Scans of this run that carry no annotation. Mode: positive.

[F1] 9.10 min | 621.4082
Product m/z	int
621.4116	100
357.2598	43
285.0236	28
239.0202	18
337.1047	17
240.0212	14
401.2834	14
323.1446	14
619.4354	12
211.0257	11
221.0077	11
313.2331	10
193.0108	10
267.0814	10
567.2678	9
279.0552	8
338.0930	8
133.0834	8
147.0783	8
267.0160	8
393.2036	7
482.2588	7

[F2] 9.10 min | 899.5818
Product m/z	int
899.5840	100
897.5627	13
879.6193	11
177.1088	10
293.2119	10
878.5933	10
554.3224	9
336.2289	8
283.2678	8
193.1221	8
835.4910	8
895.4864	8
896.5659	8
555.3184	7
555.3602	7
896.4860	7
847.9340	7
287.2683	7
745.4518	7
895.6284	6
271.2660	6
409.2572	6

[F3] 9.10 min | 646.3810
Product m/z	int
643.3896	100
267.0139	61
644.3920	50
313.0206	22
644.4788	22
285.0225	21
643.4694	16
264.9962	15
249.0037	13
268.0158	11
249.0396	10
195.0275	9
314.0266	8
269.0129	7
239.0194	7
295.0465	7
310.9961	6
283.0031	6
351.2087	5
199.0247	5
295.0078	5
369.0745	5

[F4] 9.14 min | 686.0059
Product m/z	int
115.0746	100
233.1716	64
369.0757	59
309.2411	57
175.1290	47
291.2210	46
683.4593	43
227.1277	42
387.2545	41
315.2911	39
510.3987	35
571.3870	35
491.3625	34
271.2625	34
349.2621	32
411.1249	32
157.1228	30
505.3196	30
652.4932	30
682.4146	29
383.2379	29
621.4149	28

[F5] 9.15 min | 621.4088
Product m/z	int
621.4118	100
313.2347	19
357.2641	19
358.2626	17
235.0342	14
619.4418	14
437.2307	12
393.2040	11
481.2534	10
269.2103	9
323.2901	9
337.0995	8
593.3966	8
235.1349	7
323.0853	7
567.2674	7
339.1152	7
261.1150	7
275.1598	6
193.0818	6
438.2307	6
618.4357	6

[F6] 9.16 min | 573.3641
Product m/z	int
257.0289	100
167.0361	21
211.0220	16
239.0187	15
165.0207	11
183.0319	9
571.4014	9
357.2540	8
259.0344	7
190.9928	6
261.1133	6
571.3452	5
171.0323	5
381.1883	5
313.0968	5
255.0179	4
125.0943	4
197.0060	4
313.2426	4
132.0792	4
193.0124	4
111.0408	4

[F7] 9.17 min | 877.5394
Product m/z	int
877.5331	100
875.5771	18
133.0912	15
227.1286	15
595.3499	12
565.3292	11
567.3121	11
489.3149	11
175.1324	10
829.5865	10
660.5915	9
221.1367	9
271.1573	9
785.4930	8
639.3782	8
142.0752	8
553.4246	8
728.4311	8
193.1575	8
341.2461	8
183.2118	8
379.2026	8

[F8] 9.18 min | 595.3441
Product m/z	int
595.3441	100
539.2845	20
465.2061	6
540.2844	6
257.0288	3
258.0305	2
593.3248	2
199.1334	1
139.1129	1
483.2131	1
466.2092	1
177.1125	1
409.1443	1
521.2778	1
493.2744	1
494.2858	1
157.1245	1
593.3661	1
484.2282	1
89.0599	1
339.1023	1
467.2372	1

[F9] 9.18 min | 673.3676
Product m/z	int
673.3694	100
407.2042	50
617.3013	18
408.2065	11
543.2243	7
321.0273	5
618.3126	5
671.4683	5
177.0255	4
499.2413	4
379.2071	3
351.1364	3
487.1656	2
335.0529	2
278.9851	2
293.0251	2
307.1724	2
280.9908	2
115.0706	2
401.2847	2
301.1711	2
443.1621	2

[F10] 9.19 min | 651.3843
Product m/z	int
278.9887	100
296.9995	31
335.0507	26
207.0069	22
337.1056	22
250.9927	14
232.9849	14
409.1257	13
279.9902	13
353.0586	8
649.4268	5
221.1288	4
260.9767	4
197.1170	4
649.3811	4
289.0462	4
263.0612	4
389.2544	4
203.1785	4
211.0958	4
410.1368	4
309.2772	4

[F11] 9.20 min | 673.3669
Product m/z	int
673.3651	100
407.2016	55
617.3083	16
408.2040	14
305.1343	9
279.1218	8
671.4589	6
487.1684	6
251.1243	5
600.2980	5
431.1057	5
499.2390	5
543.2332	4
618.3049	4
443.1781	3
671.3533	3
409.2162	3
379.2090	3
349.0942	3
351.1374	3
300.2910	3
561.2350	3

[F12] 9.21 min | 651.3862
Product m/z	int
278.9878	100
297.0030	25
335.0564	20
250.9946	18
337.1041	18
207.0034	15
409.1227	11
232.9847	10
353.0623	10
260.9783	8
336.0551	7
338.1074	7
188.9909	7
649.4411	7
465.1910	6
207.1033	6
227.0930	5
115.0722	5
279.9888	5
222.9982	5
263.0665	5
649.3164	5

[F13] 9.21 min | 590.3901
Product m/z	int
257.0280	100
209.0073	34
237.0006	26
255.0125	24
239.0181	20
211.0222	19
537.2629	18
183.0284	12
190.9968	11
227.0148	8
210.0114	7
258.0296	6
167.0370	6
165.0159	5
275.0416	5
481.2054	5
256.0120	5
313.0895	4
587.4486	3
311.0785	3
193.0080	3
240.0231	3

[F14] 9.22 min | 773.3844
Product m/z	int
773.3812	100
184.0718	22
487.1714	13
699.3124	11
717.3210	10
133.0838	9
771.6122	8
528.2386	8
718.3175	8
269.1391	6
315.0955	6
771.5846	6
771.5359	6
501.2631	5
771.4635	5
124.0912	5
769.5554	5
708.4089	4
127.1464	4
111.0787	4
431.1023	4
195.0562	4

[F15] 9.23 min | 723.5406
Product m/z	int
721.3826	100
117.0896	61
175.1322	60
233.1724	55
542.4359	52
361.2698	28
291.2162	24
389.2574	22
505.3311	20
186.1205	19
367.2643	19
721.4907	17
543.4323	16
447.2896	16
364.2598	15
109.1040	14
702.4925	14
309.2793	14
310.2765	13
244.1591	13
362.2754	12
133.0821	12

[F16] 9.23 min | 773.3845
Product m/z	int
773.3835	100
184.0717	44
771.5283	12
527.2442	9
673.3469	7
717.3004	7
177.1101	7
337.1039	7
770.5922	7
133.0855	7
699.3041	6
385.2733	6
475.3407	6
610.5015	6
87.0467	5
489.1739	5
271.1452	5
770.4926	5
164.9151	5
186.0795	5
216.9233	5
351.1274	5

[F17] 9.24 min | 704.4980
Product m/z	int
184.0726	100
540.4605	26
542.4364	19
351.0665	18
541.4637	13
687.4759	8
176.0899	8
701.4329	7
543.4450	6
702.5108	5
156.1027	5
369.0878	4
522.4485	4
163.0769	4
352.0672	4
445.2618	4
117.0945	4
425.1472	4
525.4287	3
305.0732	3
317.0095	3
141.0544	3

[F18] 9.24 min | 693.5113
Product m/z	int
184.0721	100
691.3591	49
115.0760	36
175.1320	33
691.4288	23
693.5181	22
507.3739	22
233.1744	20
415.2328	20
690.5248	18
117.0913	17
227.1319	16
690.3466	16
677.4633	16
691.4708	15
445.2810	15
448.2835	15
249.1689	14
133.0845	14
489.3552	12
204.1559	12
397.2210	12

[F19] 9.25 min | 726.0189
Product m/z	int
175.1318	100
233.1749	88
291.2180	49
117.0906	47
723.4793	44
563.3774	41
157.1213	33
447.2904	33
724.4789	28
361.2699	28
553.4384	27
186.1217	26
115.0740	25
349.2516	24
292.2160	21
389.2508	21
679.4578	20
465.3468	20
621.4118	19
723.3931	19
184.0745	19
360.2473	18

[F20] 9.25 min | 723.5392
Product m/z	int
233.1741	100
721.3762	83
117.0901	67
291.2182	56
186.1226	56
175.1316	55
407.2960	40
542.4390	35
361.2690	31
115.0770	30
157.1211	28
349.2542	27
447.2889	25
367.2619	25
244.1622	23
466.3549	22
465.3426	22
204.1526	21
425.3150	21
176.1357	18
505.3402	18
543.4478	18

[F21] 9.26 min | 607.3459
Product m/z	int
607.3410	100
605.3287	30
551.2842	27
553.2759	16
605.3696	15
507.2513	9
552.2744	7
479.2108	6
197.0098	6
505.2870	6
143.1080	6
355.2428	6
497.1990	6
99.0459	6
183.1036	5
605.4578	5
207.0386	5
353.3161	5
477.2286	5
175.1212	5
255.2369	5
285.0949	5

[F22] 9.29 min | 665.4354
Product m/z	int
665.4371	100
663.4589	29
365.1341	22
215.0155	22
357.2584	21
313.2292	20
197.0063	18
401.2898	14
133.0852	14
143.1075	13
325.2028	12
353.0638	12
279.0603	12
662.4357	12
663.4052	11
663.3691	11
233.0206	10
93.0698	9
662.9431	9
419.2304	9
260.9802	8
223.0706	8

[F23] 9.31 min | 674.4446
Product m/z	int
305.0661	100
323.0733	81
435.1976	44
379.1396	41
295.0812	33
277.0669	27
380.1447	26
671.5064	26
408.2038	22
249.0734	21
429.2339	18
407.2107	17
509.2669	16
251.1611	15
311.0754	13
351.1423	13
672.5112	12
181.1133	12
619.3123	12
306.0698	11
227.1212	11
287.0523	11

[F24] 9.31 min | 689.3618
Product m/z	int
689.3616	100
479.2593	59
687.4156	49
497.2660	34
687.5009	30
423.2021	20
215.0172	17
184.0741	14
197.0082	14
480.2639	14
498.2806	13
395.2007	12
233.0281	8
685.4665	7
686.5040	5
424.1946	5
151.0022	5
633.2811	5
371.2430	5
159.1203	5
85.0645	5
142.0203	4

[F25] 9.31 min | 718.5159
Product m/z	int
184.0717	100
575.4983	41
556.4555	33
505.3468	23
157.1200	20
313.1958	19
718.5154	17
576.5186	17
177.1118	16
309.2717	16
715.4965	15
542.4384	15
293.0630	14
447.2946	14
331.2012	13
99.0848	12
117.0896	12
665.3165	12
563.3727	11
577.5215	10
185.0752	10
127.0759	10

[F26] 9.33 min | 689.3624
Product m/z	int
689.3602	100
687.4221	46
479.2613	40
687.5046	23
497.2725	22
480.2594	15
197.0055	14
633.3044	12
423.2004	11
498.2717	11
215.0191	9
184.0732	8
686.4608	8
634.3020	5
187.0198	5
198.0139	5
395.1963	5
337.1073	5
163.0759	4
321.1429	4
300.1477	4
424.2036	4

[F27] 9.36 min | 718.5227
Product m/z	int
184.0716	100
228.1308	18
175.1312	17
575.4909	14
557.4551	12
505.3235	11
233.1720	11
715.4547	10
671.4469	10
151.1462	10
185.0777	10
329.0093	9
716.4517	8
235.1535	8
477.3383	8
679.4629	8
389.2427	8
227.1291	8
371.2454	8
379.1716	7
621.4141	7
206.1387	7

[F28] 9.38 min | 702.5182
Product m/z	int
184.0734	100
540.4583	26
687.4740	14
541.4592	11
702.5085	10
585.4106	9
133.0837	9
542.4429	8
377.3233	7
699.4433	7
337.2721	7
700.4469	7
339.2823	7
364.2665	6
699.5027	6
233.1707	6
621.4404	5
280.2669	4
117.0939	4
522.4449	4
185.0826	4
367.0710	4

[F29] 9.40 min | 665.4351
Product m/z	int
665.4398	100
663.4642	38
143.1058	25
313.2367	23
180.9855	21
184.0711	17
357.2620	14
229.1445	13
283.0820	12
111.0827	11
493.3614	11
437.2228	11
263.0616	10
519.2646	10
267.1264	9
324.0829	9
289.1061	9
610.3177	9
135.1136	9
193.1548	9
444.3563	8
453.2932	8

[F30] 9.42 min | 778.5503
Product m/z	int
184.0728	100
309.2802	43
215.1264	27
778.5591	10
719.4437	8
776.4611	8
146.9818	8
597.5000	7
310.2839	7
595.4699	7
719.4874	6
775.4860	6
241.1482	6
775.3777	6
775.5394	5
209.1204	5
185.0843	4
573.4896	4
656.4630	4
598.4980	4
217.1561	4
187.1458	3

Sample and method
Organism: Homo sapiens
MS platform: maXis
Study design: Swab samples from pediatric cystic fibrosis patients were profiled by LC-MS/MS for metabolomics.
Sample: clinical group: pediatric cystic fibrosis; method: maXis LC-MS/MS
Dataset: Pediatric CF samples
Tags: Cystic fibrosis, pediatric
Accession: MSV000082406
